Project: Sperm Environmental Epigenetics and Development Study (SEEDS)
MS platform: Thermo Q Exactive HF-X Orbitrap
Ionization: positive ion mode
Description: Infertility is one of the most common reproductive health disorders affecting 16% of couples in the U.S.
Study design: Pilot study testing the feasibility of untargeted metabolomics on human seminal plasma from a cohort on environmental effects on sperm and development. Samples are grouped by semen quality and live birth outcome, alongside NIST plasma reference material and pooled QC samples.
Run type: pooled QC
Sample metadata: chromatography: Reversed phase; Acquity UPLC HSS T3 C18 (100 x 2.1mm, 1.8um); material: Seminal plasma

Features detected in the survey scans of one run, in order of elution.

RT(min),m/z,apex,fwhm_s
0.77,284.1604,4.7e6,5
0.77,229.1184,4.6e6,3
0.77,478.7254,4.1e6,4
0.77,297.8253,4.0e6,4
0.77,479.2354,3.9e6,4
0.77,175.1078,3.1e6,3
0.77,324.0590,2.9e6,7
0.77,129.1023,2.9e6,3
0.77,505.1893,2.9e6,4
0.77,258.6241,2.8e6,3
0.77,159.0766,2.6e6,5
0.77,249.1159,2.6e6,4
0.77,406.1320,2.1e6,6
0.77,139.5311,1.8e6,5
0.77,206.1023,1.8e6,6
0.77,123.0918,1.6e6,4
0.77,228.0979,1.3e6,6
0.77,112.0758,1.1e6,4
0.79,134.1177,1.1e7,9
0.79,85.0886,2.5e6,10
0.79,134.9966,2.0e6,8
0.79,100.0393,2.0e6,14
0.81,102.1152,6.9e6,10
0.81,657.2357,4.4e6,6
0.81,160.0606,3.5e6,8
0.81,232.0816,1.9e6,7
0.81,142.0500,1.5e6,6
0.81,121.0285,1.4e6,14
0.82,193.0344,2.6e7,3
0.82,115.0391,1.8e7,5
0.82,212.0078,1.3e7,3
0.82,128.0707,1.1e7,41
0.82,210.0608,8.0e6,3
0.82,176.0272,7.5e6,3
0.82,147.0289,7.5e6,3
0.82,438.9808,6.9e6,3
0.82,192.0326,5.0e6,3
0.82,143.0340,4.4e6,7
0.82,437.9729,3.5e6,3
0.82,207.0500,3.3e6,3
